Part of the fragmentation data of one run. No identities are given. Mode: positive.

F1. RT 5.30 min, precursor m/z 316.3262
Product m/z & RA \\
91.017 & 10 \\
95.085 & 9 \\
105.034 & 36 \\
106.034 & 9 \\
106.086 & 19 \\
132.972 & 9 \\
147.115 & 8 \\
149.060 & 100 \\
150.063 & 20 \\
151.040 & 12 \\
151.064 & 10 \\
155.108 & 26 \\
163.076 & 11 \\
165.124 & 8 \\
185.111 & 8 \\
193.076 & 9 \\
197.156 & 9 \\
217.120 & 8 \\
233.254 & 10 \\
237.184 & 8 \\
279.194 & 10 \\
281.203 & 9 \\
282.171 & 9 \\
287.052 & 11 \\
295.156 & 9 \\
297.244 & 9 \\
297.947 & 12 \\
299.174 & 9 \\

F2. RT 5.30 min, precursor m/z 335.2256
Product m/z & RA \\
105.033 & 100 \\
149.056 & 40 \\
150.067 & 28 \\
151.065 & 31 \\
153.125 & 35 \\
175.074 & 29 \\
175.105 & 28 \\
187.151 & 29 \\
193.051 & 31 \\
211.062 & 34 \\
214.118 & 41 \\
235.131 & 32 \\
247.169 & 28 \\
254.114 & 34 \\
261.226 & 22 \\
273.092 & 34 \\
273.882 & 32 \\
277.206 & 28 \\
280.234 & 34 \\
291.238 & 29 \\
293.178 & 21 \\
297.175 & 29 \\
297.223 & 34 \\
312.196 & 28 \\
324.109 & 29 \\
333.201 & 41 \\

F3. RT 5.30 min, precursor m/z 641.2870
Product m/z & RA \\
107.083 & 11 \\
109.065 & 6 \\
115.059 & 6 \\
117.067 & 8 \\
125.097 & 5 \\
129.066 & 9 \\
143.083 & 12 \\
179.040 & 6 \\
191.923 & 5 \\
199.144 & 20 \\
200.156 & 5 \\
207.103 & 6 \\
211.010 & 5 \\
261.190 & 5 \\
297.141 & 5 \\
309.182 & 5 \\
333.207 & 5 \\
337.107 & 7 \\
341.170 & 5 \\
437.077 & 6 \\
456.285 & 6 \\
472.788 & 5 \\
511.808 & 5 \\
521.233 & 8 \\
581.274 & 7 \\
594.260 & 5 \\
618.041 & 6 \\
641.278 & 100 \\

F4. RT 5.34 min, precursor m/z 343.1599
Product m/z & RA \\
97.937 & 7 \\
105.012 & 7 \\
105.034 & 57 \\
106.037 & 21 \\
109.104 & 11 \\
121.103 & 8 \\
129.060 & 7 \\
143.105 & 8 \\
149.063 & 12 \\
159.112 & 9 \\
163.076 & 100 \\
164.080 & 7 \\
177.132 & 7 \\
181.092 & 8 \\
227.128 & 9 \\
249.174 & 7 \\
265.015 & 11 \\
266.017 & 8 \\
269.083 & 9 \\
271.109 & 9 \\
281.241 & 8 \\
287.200 & 7 \\
289.187 & 8 \\
300.045 & 8 \\
301.144 & 8 \\
305.160 & 8 \\
325.201 & 10 \\
326.206 & 10 \\

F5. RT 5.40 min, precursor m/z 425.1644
Product m/z & RA \\
105.035 & 56 \\
105.069 & 54 \\
112.044 & 46 \\
123.112 & 46 \\
149.057 & 46 \\
225.159 & 51 \\
227.165 & 49 \\
247.175 & 51 \\
251.168 & 56 \\
273.024 & 100 \\
291.033 & 49 \\
296.096 & 61 \\
343.267 & 34 \\
364.290 & 56 \\
401.073 & 56 \\
409.322 & 59 \\

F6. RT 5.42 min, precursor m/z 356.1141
Product m/z & RA \\
105.033 & 22 \\
113.965 & 4 \\
122.985 & 4 \\
125.097 & 5 \\
141.166 & 4 \\
149.060 & 100 \\
151.118 & 4 \\
160.988 & 4 \\
163.112 & 4 \\
165.089 & 4 \\
179.003 & 5 \\
183.091 & 4 \\
187.067 & 5 \\
197.028 & 5 \\
199.143 & 4 \\
200.200 & 4 \\
209.151 & 5 \\
257.188 & 4 \\
267.051 & 4 \\
283.314 & 5 \\
295.152 & 4 \\
334.213 & 4 \\
337.199 & 4 \\
341.063 & 4 \\
346.683 & 4 \\
347.220 & 4 \\
353.175 & 4 \\
354.078 & 6 \\

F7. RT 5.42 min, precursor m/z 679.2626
Product m/z & RA \\
108.068 & 5 \\
124.076 & 5 \\
144.101 & 5 \\
173.132 & 5 \\
179.098 & 5 \\
215.024 & 5 \\
223.084 & 5 \\
228.134 & 6 \\
232.131 & 6 \\
260.175 & 5 \\
303.152 & 4 \\
309.178 & 4 \\
330.967 & 5 \\
335.191 & 6 \\
337.043 & 4 \\
337.104 & 47 \\
338.114 & 18 \\
362.172 & 5 \\
365.136 & 100 \\
365.194 & 9 \\
365.228 & 13 \\
366.139 & 44 \\
366.232 & 5 \\
367.142 & 9 \\
409.246 & 4 \\
434.316 & 4 \\
472.213 & 5 \\
526.185 & 5 \\

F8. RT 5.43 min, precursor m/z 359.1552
Product m/z & RA \\
94.020 & 5 \\
105.033 & 85 \\
106.036 & 6 \\
113.099 & 5 \\
139.071 & 5 \\
149.060 & 65 \\
149.133 & 7 \\
150.064 & 10 \\
151.067 & 6 \\
153.132 & 6 \\
163.031 & 5 \\
163.075 & 100 \\
164.075 & 9 \\
173.122 & 5 \\
196.052 & 6 \\
199.138 & 6 \\
200.090 & 6 \\
209.157 & 5 \\
217.055 & 9 \\
218.105 & 5 \\
223.170 & 6 \\
257.172 & 6 \\
315.161 & 6 \\
321.244 & 5 \\
323.185 & 8 \\
333.243 & 6 \\
343.244 & 5 \\
357.111 & 6 \\

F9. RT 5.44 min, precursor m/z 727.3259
Product m/z & RA \\
91.055 & 51 \\
117.073 & 34 \\
118.067 & 34 \\
129.071 & 55 \\
133.096 & 32 \\
145.102 & 48 \\
154.080 & 66 \\
169.098 & 90 \\
187.070 & 32 \\
197.139 & 38 \\
212.019 & 37 \\
223.087 & 34 \\
225.162 & 100 \\
227.162 & 35 \\
277.117 & 34 \\
297.209 & 32 \\
346.209 & 69 \\
364.233 & 34 \\
411.187 & 34 \\
487.216 & 39 \\
488.235 & 42 \\
509.772 & 34 \\
548.254 & 37 \\
568.723 & 34 \\
642.404 & 37 \\
646.305 & 41 \\
706.326 & 34 \\
724.467 & 59 \\

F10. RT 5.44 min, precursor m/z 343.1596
Product m/z & RA \\
93.070 & 6 \\
95.085 & 7 \\
105.033 & 50 \\
106.038 & 7 \\
106.079 & 6 \\
118.937 & 6 \\
120.995 & 7 \\
121.103 & 8 \\
155.108 & 7 \\
163.075 & 100 \\
164.076 & 10 \\
168.995 & 6 \\
181.153 & 6 \\
189.041 & 6 \\
189.107 & 8 \\
198.011 & 6 \\
217.153 & 5 \\
250.101 & 6 \\
265.013 & 7 \\
271.020 & 6 \\
271.130 & 8 \\
274.142 & 6 \\
283.033 & 6 \\
291.203 & 7 \\
305.236 & 6 \\
308.731 & 6 \\
340.253 & 13 \\
341.225 & 6 \\

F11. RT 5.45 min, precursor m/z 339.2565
Product m/z & RA \\
93.068 & 1 \\
95.054 & 1 \\
105.034 & 1 \\
116.989 & 1 \\
136.088 & 2 \\
141.133 & 2 \\
141.961 & 1 \\
142.960 & 2 \\
153.090 & 2 \\
167.195 & 2 \\
212.083 & 1 \\
222.007 & 1 \\
235.174 & 1 \\
240.090 & 2 \\
241.194 & 1 \\
265.128 & 1 \\
267.211 & 1 \\
289.070 & 2 \\
295.050 & 1 \\
302.063 & 2 \\
317.169 & 2 \\
320.183 & 2 \\
327.734 & 2 \\
335.137 & 1 \\
335.184 & 2 \\
337.105 & 100 \\
337.198 & 2 \\
337.235 & 3 \\

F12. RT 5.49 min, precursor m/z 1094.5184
Product m/z & RA \\
117.072 & 40 \\
129.069 & 56 \\
133.062 & 49 \\
141.076 & 34 \\
147.076 & 37 \\
167.088 & 40 \\
169.103 & 40 \\
195.115 & 36 \\
205.099 & 100 \\
207.125 & 29 \\
219.120 & 34 \\
222.135 & 50 \\
239.141 & 31 \\
247.149 & 32 \\
264.154 & 36 \\
271.162 & 31 \\
275.144 & 33 \\
332.119 & 31 \\
351.192 & 38 \\
358.222 & 30 \\
435.250 & 33 \\
477.267 & 30 \\
679.303 & 60 \\
799.328 & 39 \\
799.371 & 41 \\
919.404 & 42 \\
957.429 & 41 \\
1017.453 & 38 \\

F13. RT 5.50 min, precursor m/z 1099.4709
Product m/z & RA \\
117.073 & 7 \\
119.085 & 5 \\
145.097 & 5 \\
195.118 & 5 \\
245.131 & 9 \\
255.135 & 5 \\
299.179 & 7 \\
322.186 & 7 \\
357.223 & 10 \\
358.219 & 5 \\
418.244 & 7 \\
477.258 & 9 \\
537.279 & 5 \\
657.325 & 5 \\
679.286 & 8 \\
679.325 & 6 \\
680.310 & 7 \\
739.334 & 8 \\
740.309 & 5 \\
799.350 & 9 \\
800.352 & 5 \\
859.378 & 7 \\
860.371 & 7 \\
919.394 & 8 \\
979.420 & 10 \\
1095.501 & 18 \\
1096.486 & 8 \\
1099.455 & 100 \\

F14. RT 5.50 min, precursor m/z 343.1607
Product m/z & RA \\
97.062 & 6 \\
105.033 & 49 \\
106.035 & 11 \\
115.957 & 8 \\
121.065 & 6 \\
123.046 & 6 \\
123.115 & 6 \\
147.052 & 5 \\
149.058 & 7 \\
163.075 & 100 \\
164.077 & 17 \\
165.084 & 8 \\
169.122 & 7 \\
171.976 & 5 \\
190.954 & 6 \\
209.157 & 6 \\
211.100 & 6 \\
229.058 & 5 \\
245.185 & 5 \\
261.190 & 6 \\
282.281 & 8 \\
296.271 & 6 \\
301.168 & 5 \\
305.107 & 17 \\
323.121 & 6 \\
326.235 & 6 \\
327.698 & 6 \\
341.132 & 9 \\

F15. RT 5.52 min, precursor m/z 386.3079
Product m/z & RA \\
91.053 & 5 \\
111.044 & 7 \\
113.069 & 11 \\
116.068 & 5 \\
123.117 & 8 \\
130.106 & 5 \\
147.064 & 5 \\
155.102 & 5 \\
157.933 & 5 \\
159.076 & 100 \\
159.104 & 6 \\
160.077 & 11 \\
211.206 & 7 \\
212.206 & 11 \\
279.153 & 5 \\
305.107 & 10 \\
305.209 & 7 \\
306.036 & 5 \\
323.115 & 19 \\
323.270 & 7 \\
325.283 & 7 \\
326.285 & 5 \\
341.130 & 15 \\
342.130 & 7 \\
351.269 & 9 \\
361.147 & 6 \\
369.275 & 73 \\
370.277 & 19 \\

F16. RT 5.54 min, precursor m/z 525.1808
Product m/z & RA \\
109.065 & 4 \\
112.090 & 5 \\
113.095 & 4 \\
128.075 & 4 \\
133.096 & 4 \\
135.118 & 8 \\
138.954 & 4 \\
196.102 & 4 \\
209.154 & 4 \\
221.123 & 5 \\
299.191 & 4 \\
325.108 & 4 \\
337.270 & 12 \\
338.139 & 4 \\
338.280 & 5 \\
339.190 & 4 \\
373.214 & 5 \\
397.311 & 4 \\
425.252 & 5 \\
468.178 & 4 \\
471.309 & 5 \\
472.352 & 4 \\
488.235 & 5 \\
493.308 & 4 \\
493.380 & 4 \\
505.373 & 5 \\
507.377 & 4 \\
525.175 & 100 \\

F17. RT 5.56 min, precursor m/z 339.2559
Product m/z & RA \\
125.088 & 4 \\
129.968 & 5 \\
144.060 & 4 \\
147.119 & 4 \\
155.104 & 4 \\
165.124 & 3 \\
177.132 & 4 \\
184.125 & 4 \\
191.075 & 5 \\
191.097 & 4 \\
193.117 & 4 \\
205.128 & 4 \\
214.095 & 4 \\
227.181 & 4 \\
241.232 & 4 \\
253.981 & 4 \\
257.220 & 3 \\
262.212 & 4 \\
297.199 & 4 \\
307.185 & 4 \\
313.149 & 4 \\
322.186 & 4 \\
323.822 & 4 \\
337.104 & 100 \\
337.197 & 4 \\
337.232 & 22 \\

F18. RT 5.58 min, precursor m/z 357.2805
Product m/z & RA \\
99.048 & 5 \\
105.034 & 15 \\
106.034 & 5 \\
111.113 & 6 \\
129.067 & 52 \\
130.050 & 100 \\
131.052 & 16 \\
137.132 & 6 \\
147.077 & 53 \\
148.077 & 12 \\
163.076 & 87 \\
167.103 & 5 \\
178.107 & 5 \\
185.120 & 6 \\
211.205 & 26 \\
212.205 & 7 \\
228.234 & 21 \\
245.231 & 7 \\
262.190 & 6 \\
263.235 & 6 \\
278.137 & 5 \\
299.160 & 4 \\
311.276 & 4 \\
321.198 & 4 \\
339.265 & 22 \\
340.252 & 6 \\
350.231 & 5 \\
355.279 & 6 \\

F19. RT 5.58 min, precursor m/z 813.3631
Product m/z & RA \\
91.055 & 6 \\
93.071 & 6 \\
127.075 & 5 \\
145.098 & 5 \\
166.074 & 6 \\
169.099 & 11 \\
175.103 & 6 \\
181.100 & 16 \\
194.105 & 6 \\
195.117 & 5 \\
197.874 & 6 \\
223.145 & 8 \\
224.153 & 6 \\
251.181 & 16 \\
252.180 & 6 \\
313.216 & 8 \\
371.221 & 6 \\
393.204 & 7 \\
507.297 & 6 \\
514.264 & 6 \\
573.265 & 10 \\
574.258 & 8 \\
633.287 & 10 \\
732.349 & 8 \\
734.348 & 6 \\
809.398 & 9 \\
811.293 & 7 \\
813.352 & 100 \\

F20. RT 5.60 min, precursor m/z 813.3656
Product m/z & RA \\
109.105 & 34 \\
111.082 & 31 \\
117.070 & 45 \\
119.086 & 51 \\
131.082 & 55 \\
133.099 & 41 \\
155.081 & 54 \\
157.101 & 31 \\
171.107 & 30 \\
176.120 & 30 \\
181.100 & 51 \\
183.116 & 47 \\
184.122 & 30 \\
195.115 & 51 \\
209.131 & 100 \\
210.133 & 31 \\
251.178 & 59 \\
342.015 & 31 \\
393.210 & 47 \\
434.256 & 34 \\
453.220 & 45 \\
454.222 & 47 \\
513.261 & 59 \\
693.311 & 37 \\
732.357 & 86 \\
733.353 & 33 \\
753.323 & 43 \\
810.409 & 33 \\

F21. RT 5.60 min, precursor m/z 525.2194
Product m/z & RA \\
95.090 & 84 \\
99.083 & 65 \\
105.033 & 100 \\
108.054 & 65 \\
121.106 & 77 \\
145.100 & 68 \\
147.080 & 74 \\
152.108 & 84 \\
163.071 & 74 \\
175.108 & 68 \\
185.065 & 71 \\
212.141 & 71 \\
221.134 & 68 \\
222.126 & 77 \\
227.166 & 71 \\
243.107 & 68 \\
279.201 & 68 \\
280.197 & 68 \\
306.095 & 68 \\
329.229 & 71 \\
332.884 & 81 \\
338.271 & 71 \\
351.211 & 90 \\
425.146 & 81 \\
507.376 & 87 \\
509.305 & 74 \\
512.393 & 97 \\
521.198 & 68 \\

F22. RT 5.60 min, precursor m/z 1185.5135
Product m/z & RA \\
143.080 & 32 \\
207.115 & 28 \\
209.133 & 26 \\
221.124 & 30 \\
225.128 & 33 \\
233.126 & 39 \\
326.206 & 29 \\
383.227 & 32 \\
425.234 & 26 \\
444.259 & 40 \\
563.296 & 29 \\
585.287 & 30 \\
623.314 & 26 \\
765.347 & 26 \\
825.367 & 50 \\
826.380 & 39 \\
885.385 & 53 \\
945.396 & 72 \\
946.403 & 33 \\
947.407 & 25 \\
1005.434 & 100 \\
1006.415 & 26 \\
1065.452 & 63 \\
1066.476 & 33 \\
1125.470 & 82 \\
1182.535 & 29 \\
1183.516 & 26 \\
1183.557 & 33 \\

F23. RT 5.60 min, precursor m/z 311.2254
Product m/z & RA \\
91.055 & 6 \\
97.098 & 7 \\
121.065 & 7 \\
133.105 & 6 \\
135.113 & 6 \\
139.110 & 8 \\
149.058 & 6 \\
149.096 & 7 \\
157.099 & 7 \\
168.107 & 6 \\
176.117 & 6 \\
191.141 & 6 \\
195.145 & 6 \\
201.163 & 6 \\
209.123 & 8 \\
217.187 & 6 \\
232.110 & 6 \\
239.185 & 6 \\
247.200 & 11 \\
249.150 & 7 \\
275.197 & 10 \\
283.100 & 6 \\
285.115 & 6 \\
293.210 & 100 \\
294.213 & 27 \\
295.223 & 19 \\
296.294 & 10 \\
309.135 & 11 \\

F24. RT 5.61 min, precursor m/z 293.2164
Product m/z & RA \\
91.053 & 6 \\
96.059 & 7 \\
109.104 & 6 \\
119.093 & 7 \\
137.098 & 7 \\
139.112 & 13 \\
149.133 & 12 \\
151.113 & 100 \\
152.113 & 16 \\
161.097 & 13 \\
163.111 & 6 \\
165.130 & 9 \\
177.130 & 16 \\
189.159 & 7 \\
193.088 & 7 \\
194.116 & 6 \\
199.152 & 6 \\
205.156 & 9 \\
219.206 & 9 \\
223.136 & 11 \\
224.130 & 6 \\
247.204 & 11 \\
257.190 & 7 \\
273.123 & 7 \\
274.195 & 6 \\
275.200 & 29 \\
276.199 & 6 \\
291.194 & 11 \\

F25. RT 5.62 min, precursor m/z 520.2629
Product m/z & RA \\
105.032 & 26 \\
106.036 & 15 \\
109.028 & 7 \\
117.090 & 23 \\
124.085 & 8 \\
147.047 & 7 \\
149.025 & 12 \\
159.092 & 8 \\
163.075 & 100 \\
164.080 & 23 \\
164.106 & 8 \\
182.118 & 9 \\
217.049 & 9 \\
221.113 & 14 \\
223.120 & 12 \\
239.134 & 11 \\
245.151 & 9 \\
288.100 & 8 \\
312.161 & 14 \\
316.224 & 8 \\
325.115 & 9 \\
330.219 & 8 \\
340.157 & 10 \\
369.133 & 13 \\
442.489 & 12 \\
498.496 & 9 \\
503.246 & 8 \\
507.508 & 8 \\

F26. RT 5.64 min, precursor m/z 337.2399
Product m/z & RA \\
111.082 & 22 \\
128.050 & 23 \\
137.106 & 20 \\
142.077 & 15 \\
150.062 & 15 \\
153.058 & 16 \\
161.011 & 19 \\
161.089 & 15 \\
178.997 & 15 \\
181.081 & 17 \\
187.127 & 16 \\
195.051 & 20 \\
208.112 & 16 \\
209.111 & 18 \\
228.928 & 20 \\
231.051 & 20 \\
237.138 & 20 \\
240.166 & 20 \\
258.197 & 17 \\
263.124 & 20 \\
275.197 & 15 \\
282.264 & 19 \\
294.218 & 15 \\
303.256 & 16 \\
318.179 & 15 \\
321.119 & 17 \\
335.208 & 35 \\
337.235 & 100 \\

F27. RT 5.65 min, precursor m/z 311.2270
Product m/z & RA \\
107.084 & 5 \\
109.100 & 6 \\
125.095 & 6 \\
129.069 & 5 \\
149.059 & 8 \\
157.134 & 6 \\
161.135 & 6 \\
167.107 & 5 \\
172.103 & 5 \\
181.127 & 5 \\
192.135 & 8 \\
193.123 & 6 \\
211.130 & 18 \\
222.117 & 5 \\
235.171 & 6 \\
240.140 & 5 \\
248.215 & 6 \\
265.221 & 5 \\
271.265 & 10 \\
275.199 & 11 \\
276.205 & 10 \\
277.229 & 5 \\
279.033 & 6 \\
286.065 & 5 \\
291.213 & 9 \\
293.210 & 100 \\
294.213 & 27 \\
309.125 & 8 \\

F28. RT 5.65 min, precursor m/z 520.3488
Product m/z & RA \\
105.035 & 24 \\
117.089 & 23 \\
124.998 & 10 \\
127.078 & 8 \\
149.021 & 10 \\
155.112 & 9 \\
163.076 & 100 \\
167.067 & 8 \\
184.073 & 12 \\
196.130 & 9 \\
207.069 & 12 \\
211.169 & 9 \\
221.116 & 16 \\
222.141 & 9 \\
227.142 & 9 \\
229.922 & 10 \\
252.136 & 9 \\
265.110 & 11 \\
279.289 & 9 \\
312.670 & 9 \\
370.124 & 10 \\
453.321 & 9 \\
460.726 & 10 \\
470.332 & 15 \\
480.472 & 10 \\
498.494 & 11 \\
498.980 & 10 \\
517.315 & 10 \\

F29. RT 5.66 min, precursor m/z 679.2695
Product m/z & RA \\
121.095 & 5 \\
131.083 & 5 \\
157.102 & 5 \\
163.071 & 5 \\
187.119 & 6 \\
207.146 & 5 \\
223.102 & 6 \\
234.120 & 6 \\
271.155 & 5 \\
285.178 & 6 \\
306.113 & 5 \\
308.245 & 5 \\
337.104 & 53 \\
338.106 & 18 \\
339.111 & 8 \\
353.095 & 5 \\
365.136 & 100 \\
366.141 & 31 \\
367.140 & 8 \\
395.249 & 5 \\
397.192 & 5 \\
435.262 & 5 \\
466.746 & 6 \\
480.224 & 5 \\
488.323 & 5 \\
511.183 & 6 \\
582.841 & 5 \\
677.407 & 6 \\

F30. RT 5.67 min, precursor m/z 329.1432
Product m/z & RA \\
94.050 & 8 \\
105.035 & 30 \\
109.065 & 7 \\
110.975 & 8 \\
118.958 & 9 \\
119.048 & 32 \\
120.052 & 8 \\
123.082 & 8 \\
130.079 & 7 \\
141.130 & 10 \\
147.117 & 7 \\
149.060 & 100 \\
150.063 & 7 \\
151.138 & 7 \\
163.077 & 33 \\
164.077 & 6 \\
165.086 & 8 \\
165.128 & 8 \\
171.092 & 7 \\
198.157 & 8 \\
203.179 & 7 \\
247.202 & 7 \\
275.105 & 7 \\
293.211 & 12 \\
294.214 & 7 \\
311.181 & 10 \\
313.279 & 8 \\
327.275 & 7 \\

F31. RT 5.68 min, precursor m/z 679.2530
Product m/z & RA \\
127.035 & 8 \\
209.111 & 13 \\
226.157 & 8 \\
233.159 & 8 \\
238.168 & 8 \\
239.047 & 9 \\
254.149 & 9 \\
267.125 & 12 \\
293.097 & 9 \\
299.177 & 9 \\
307.084 & 8 \\
310.144 & 8 \\
335.225 & 9 \\
337.104 & 80 \\
338.109 & 27 \\
351.119 & 69 \\
352.119 & 14 \\
353.072 & 8 \\
365.137 & 100 \\
366.135 & 50 \\
377.725 & 9 \\
378.731 & 9 \\
413.218 & 10 \\
474.277 & 10 \\
479.270 & 9 \\
522.665 & 9 \\
636.381 & 9 \\
636.732 & 9 \\

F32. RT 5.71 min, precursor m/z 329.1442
Product m/z & RA \\
91.054 & 8 \\
97.962 & 6 \\
105.034 & 31 \\
109.100 & 7 \\
119.049 & 53 \\
124.123 & 8 \\
129.069 & 8 \\
134.105 & 6 \\
149.059 & 100 \\
150.064 & 6 \\
151.111 & 7 \\
161.077 & 8 \\
163.074 & 75 \\
163.148 & 6 \\
164.078 & 7 \\
165.076 & 8 \\
186.087 & 8 \\
234.025 & 8 \\
255.135 & 7 \\
261.164 & 6 \\
266.256 & 7 \\
267.055 & 6 \\
275.199 & 7 \\
294.226 & 8 \\
299.098 & 7 \\
301.151 & 7 \\
311.237 & 9 \\
326.350 & 8 \\

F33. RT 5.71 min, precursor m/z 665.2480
Product m/z & RA \\
109.065 & 6 \\
119.086 & 5 \\
188.124 & 6 \\
209.051 & 6 \\
213.850 & 5 \\
219.977 & 4 \\
255.065 & 4 \\
261.167 & 4 \\
279.143 & 4 \\
337.105 & 87 \\
337.226 & 5 \\
337.682 & 4 \\
338.107 & 39 \\
342.254 & 4 \\
349.238 & 5 \\
351.120 & 100 \\
352.122 & 23 \\
353.081 & 5 \\
353.120 & 6 \\
355.243 & 5 \\
370.197 & 5 \\
428.168 & 5 \\
476.700 & 5 \\
485.112 & 5 \\
499.667 & 5 \\
522.956 & 5 \\
599.068 & 5 \\
644.568 & 4 \\

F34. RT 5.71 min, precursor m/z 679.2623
Product m/z & RA \\
123.082 & 4 \\
124.076 & 4 \\
134.048 & 5 \\
135.118 & 4 \\
167.105 & 5 \\
199.160 & 4 \\
241.126 & 4 \\
243.100 & 4 \\
255.050 & 4 \\
261.164 & 4 \\
273.077 & 4 \\
285.172 & 4 \\
294.323 & 5 \\
337.105 & 36 \\
338.107 & 9 \\
348.254 & 4 \\
351.119 & 100 \\
352.125 & 13 \\
353.122 & 8 \\
365.135 & 51 \\
366.142 & 14 \\
367.089 & 7 \\
386.232 & 5 \\
429.057 & 4 \\
431.697 & 4 \\
453.681 & 5 \\
570.242 & 4 \\
659.985 & 4 \\

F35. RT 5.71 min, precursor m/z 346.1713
Product m/z & RA \\
91.053 & 5 \\
105.034 & 36 \\
119.049 & 46 \\
119.089 & 5 \\
136.936 & 5 \\
149.060 & 48 \\
150.061 & 14 \\
153.132 & 5 \\
160.986 & 5 \\
163.076 & 100 \\
164.078 & 19 \\
165.081 & 5 \\
173.132 & 6 \\
184.120 & 5 \\
187.102 & 5 \\
217.149 & 5 \\
223.135 & 5 \\
229.142 & 5 \\
253.141 & 6 \\
269.210 & 6 \\
290.224 & 5 \\
291.190 & 5 \\
303.114 & 5 \\
303.163 & 5 \\
309.248 & 6 \\
310.911 & 6 \\
344.269 & 5 \\
344.350 & 5 \\

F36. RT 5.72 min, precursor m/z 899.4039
Product m/z & RA \\
91.056 & 45 \\
123.055 & 33 \\
131.082 & 37 \\
158.105 & 36 \\
159.117 & 36 \\
169.100 & 38 \\
193.103 & 61 \\
197.137 & 49 \\
199.149 & 36 \\
235.142 & 41 \\
276.045 & 34 \\
277.195 & 83 \\
278.190 & 49 \\
337.219 & 39 \\
397.222 & 44 \\
479.232 & 37 \\
517.274 & 34 \\
539.258 & 100 \\
599.293 & 60 \\
625.875 & 38 \\
719.348 & 36 \\
817.378 & 36 \\
818.380 & 52 \\
819.391 & 34 \\
896.441 & 43 \\
897.293 & 43 \\
897.395 & 57 \\
897.455 & 36 \\

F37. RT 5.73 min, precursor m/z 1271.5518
Product m/z & RA \\
145.100 & 30 \\
146.111 & 24 \\
170.105 & 19 \\
171.108 & 20 \\
193.101 & 24 \\
232.125 & 33 \\
269.138 & 21 \\
287.165 & 25 \\
322.176 & 31 \\
415.221 & 22 \\
469.268 & 19 \\
589.327 & 41 \\
851.379 & 47 \\
912.410 & 27 \\
971.420 & 36 \\
972.426 & 22 \\
1032.457 & 30 \\
1091.468 & 61 \\
1092.461 & 35 \\
1151.489 & 100 \\
1152.506 & 52 \\
1153.493 & 39 \\
1191.513 & 19 \\
1211.525 & 87 \\
1212.505 & 46 \\
1268.582 & 19 \\
1269.553 & 24 \\
1269.602 & 20 \\

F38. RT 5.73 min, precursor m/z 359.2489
Product m/z & RA \\
105.033 & 35 \\
106.039 & 6 \\
107.089 & 6 \\
155.109 & 5 \\
163.041 & 5 \\
163.076 & 100 \\
164.078 & 12 \\
171.144 & 5 \\
177.090 & 5 \\
189.115 & 5 \\
193.128 & 5 \\
199.134 & 12 \\
211.126 & 6 \\
217.144 & 12 \\
221.161 & 6 \\
225.043 & 5 \\
232.074 & 5 \\
279.209 & 5 \\
281.183 & 5 \\
295.183 & 6 \\
295.225 & 5 \\
311.185 & 5 \\
312.122 & 7 \\
313.210 & 5 \\
343.252 & 5 \\
344.262 & 5 \\
357.229 & 4 \\
359.249 & 3 \\

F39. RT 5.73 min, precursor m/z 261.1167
Product m/z & RA \\
105.071 & 55 \\
113.052 & 45 \\
147.086 & 40 \\
149.062 & 45 \\
159.124 & 40 \\
185.098 & 45 \\
201.047 & 40 \\
203.173 & 40 \\
218.073 & 40 \\
221.134 & 51 \\
232.059 & 45 \\
241.111 & 100 \\
243.209 & 47 \\
243.231 & 45 \\
259.092 & 47 \\

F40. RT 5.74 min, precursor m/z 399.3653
Product m/z & RA \\
95.088 & 6 \\
109.102 & 2 \\
113.071 & 3 \\
119.089 & 2 \\
143.099 & 2 \\
151.104 & 2 \\
159.076 & 10 \\
160.069 & 3 \\
173.090 & 2 \\
209.114 & 3 \\
214.112 & 2 \\
221.152 & 2 \\
222.031 & 2 \\
223.120 & 2 \\
276.931 & 2 \\
283.134 & 2 \\
296.294 & 100 \\
297.297 & 27 \\
298.299 & 5 \\
301.189 & 2 \\
329.208 & 2 \\
346.287 & 2 \\
357.100 & 2 \\
364.192 & 2 \\
366.273 & 2 \\
383.290 & 15 \\
384.287 & 2 \\
397.319 & 2 \\

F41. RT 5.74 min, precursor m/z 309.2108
Product m/z & RA \\
95.088 & 4 \\
107.085 & 4 \\
119.088 & 4 \\
123.044 & 19 \\
135.009 & 4 \\
149.094 & 6 \\
168.112 & 4 \\
177.095 & 5 \\
179.035 & 3 \\
182.107 & 4 \\
193.081 & 3 \\
193.123 & 100 \\
194.125 & 24 \\
199.169 & 5 \\
239.971 & 4 \\
243.131 & 4 \\
248.161 & 4 \\
249.162 & 4 \\
263.202 & 4 \\
271.263 & 5 \\
274.202 & 5 \\
279.146 & 3 \\
291.195 & 7 \\
292.199 & 7 \\
293.207 & 5 \\
295.190 & 4 \\
301.165 & 4 \\
307.227 & 4 \\

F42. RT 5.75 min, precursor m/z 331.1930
Product m/z & RA \\
91.055 & 5 \\
97.063 & 4 \\
105.034 & 35 \\
111.076 & 4 \\
119.045 & 4 \\
119.080 & 4 \\
132.972 & 5 \\
140.086 & 4 \\
149.060 & 100 \\
150.063 & 10 \\
151.045 & 4 \\
185.103 & 4 \\
209.134 & 4 \\
217.193 & 5 \\
227.067 & 4 \\
230.112 & 5 \\
239.231 & 5 \\
279.203 & 5 \\
290.109 & 4 \\
303.187 & 4 \\
318.658 & 4 \\
329.217 & 4 \\

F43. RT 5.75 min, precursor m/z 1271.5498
Product m/z & RA \\
105.068 & 12 \\
117.067 & 11 \\
137.062 & 11 \\
218.155 & 9 \\
285.172 & 10 \\
379.168 & 11 \\
470.269 & 9 \\
529.281 & 9 \\
556.987 & 9 \\
589.301 & 11 \\
731.329 & 9 \\
851.380 & 11 \\
911.400 & 11 \\
913.403 & 13 \\
971.414 & 9 \\
1031.442 & 19 \\
1032.461 & 17 \\
1091.470 & 26 \\
1092.461 & 23 \\
1151.474 & 17 \\
1152.484 & 12 \\
1153.494 & 13 \\
1211.504 & 24 \\
1212.510 & 20 \\
1213.503 & 10 \\
1266.566 & 11 \\
1268.591 & 16 \\
1271.535 & 100 \\

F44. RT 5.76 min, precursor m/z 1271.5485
Product m/z & RA \\
130.076 & 7 \\
159.119 & 9 \\
183.123 & 7 \\
230.111 & 8 \\
287.176 & 8 \\
323.193 & 13 \\
731.318 & 8 \\
792.366 & 9 \\
911.390 & 18 \\
912.389 & 9 \\
971.417 & 11 \\
1031.446 & 23 \\
1032.454 & 11 \\
1091.474 & 19 \\
1092.470 & 11 \\
1093.469 & 13 \\
1151.484 & 28 \\
1151.581 & 8 \\
1152.493 & 33 \\
1153.487 & 13 \\
1211.517 & 34 \\
1212.509 & 25 \\
1266.576 & 10 \\
1267.557 & 7 \\
1267.610 & 9 \\
1268.571 & 10 \\
1268.654 & 10 \\
1271.530 & 100 \\

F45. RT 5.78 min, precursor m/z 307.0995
Product m/z & RA \\
107.088 & 6 \\
108.019 & 5 \\
109.103 & 4 \\
119.087 & 5 \\
125.096 & 10 \\
135.080 & 11 \\
145.106 & 4 \\
152.076 & 4 \\
153.090 & 31 \\
163.075 & 37 \\
165.090 & 33 \\
171.104 & 13 \\
173.104 & 5 \\
179.103 & 9 \\
193.124 & 6 \\
205.153 & 9 \\
225.287 & 5 \\
233.081 & 4 \\
234.166 & 4 \\
245.191 & 15 \\
246.195 & 5 \\
263.202 & 25 \\
267.126 & 5 \\
273.188 & 7 \\
291.195 & 100 \\
292.197 & 24 \\
292.294 & 5 \\
305.140 & 4 \\

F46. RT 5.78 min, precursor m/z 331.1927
Product m/z & RA \\
105.033 & 33 \\
109.098 & 5 \\
110.101 & 5 \\
123.044 & 6 \\
136.009 & 5 \\
149.059 & 100 \\
149.135 & 5 \\
150.059 & 10 \\
151.065 & 6 \\
163.069 & 5 \\
164.073 & 5 \\
165.122 & 5 \\
197.016 & 5 \\
201.076 & 6 \\
224.980 & 5 \\
235.250 & 5 \\
261.105 & 6 \\
273.172 & 5 \\
277.212 & 5 \\
289.153 & 5 \\
293.170 & 5 \\
297.981 & 5 \\
307.168 & 8 \\
311.187 & 6 \\
315.128 & 7 \\
323.250 & 5 \\
329.161 & 5 \\
329.206 & 5 \\

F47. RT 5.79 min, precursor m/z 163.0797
Product m/z & RA \\
105.033 & 100 \\
106.041 & 10 \\
117.068 & 5 \\
138.919 & 4 \\
154.098 & 6 \\

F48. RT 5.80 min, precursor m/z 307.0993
Product m/z & RA \\
76.029 & 9 \\
105.032 & 15 \\
106.038 & 9 \\
125.095 & 14 \\
141.095 & 10 \\
151.113 & 9 \\
153.089 & 13 \\
154.093 & 18 \\
155.060 & 9 \\
162.967 & 11 \\
163.076 & 86 \\
164.078 & 9 \\
165.092 & 29 \\
166.098 & 9 \\
171.101 & 11 \\
172.111 & 9 \\
175.108 & 9 \\
177.002 & 10 \\
177.103 & 11 \\
178.078 & 9 \\
179.111 & 11 \\
245.190 & 20 \\
259.127 & 9 \\
263.201 & 25 \\
289.179 & 10 \\
290.207 & 9 \\
291.194 & 100 \\
292.196 & 17 \\

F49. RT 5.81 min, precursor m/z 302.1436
Product m/z & RA \\
105.033 & 50 \\
143.081 & 7 \\
156.138 & 9 \\
163.074 & 100 \\
164.079 & 20 \\
165.086 & 7 \\
167.103 & 6 \\
171.059 & 7 \\
171.085 & 9 \\
173.117 & 9 \\
185.009 & 9 \\
185.084 & 8 \\
215.074 & 10 \\
233.087 & 7 \\
237.221 & 8 \\
246.161 & 8 \\
261.106 & 7 \\
265.215 & 7 \\
285.283 & 10 \\
300.289 & 7 \\

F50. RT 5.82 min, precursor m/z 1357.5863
Product m/z & RA \\
155.090 & 28 \\
157.097 & 32 \\
197.136 & 29 \\
219.112 & 28 \\
265.162 & 39 \\
326.202 & 27 \\
337.105 & 35 \\
495.310 & 29 \\
735.382 & 26 \\
817.398 & 31 \\
998.422 & 27 \\
1057.453 & 37 \\
1058.474 & 26 \\
1118.436 & 35 \\
1118.488 & 41 \\
1119.483 & 34 \\
1177.495 & 62 \\
1178.501 & 52 \\
1237.532 & 75 \\
1238.516 & 55 \\
1277.588 & 28 \\
1297.539 & 85 \\
1298.542 & 100 \\
1299.560 & 46 \\
1300.543 & 32 \\
1353.605 & 33 \\
1354.628 & 41 \\
1355.598 & 32 \\

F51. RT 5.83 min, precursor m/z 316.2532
Product m/z & RA \\
105.034 & 41 \\
106.046 & 7 \\
112.991 & 6 \\
149.059 & 100 \\
150.062 & 42 \\
150.103 & 6 \\
151.060 & 6 \\
177.088 & 6 \\
193.084 & 7 \\
194.122 & 7 \\
201.113 & 8 \\
229.073 & 7 \\
244.212 & 7 \\
256.175 & 7 \\
279.236 & 6 \\
283.150 & 6 \\
298.177 & 7 \\
300.241 & 6 \\
314.240 & 6 \\

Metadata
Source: Homo sapiens
Acquired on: maXis
Study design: Skin swabs from two human subjects were collected over a grid of body sites and time points to map molecules across the skin surface. Beauty products, chemical standards, cosmetic ingredients, human cells and microbe extracts were run as references for molecular networking.
Material: skin swab
Data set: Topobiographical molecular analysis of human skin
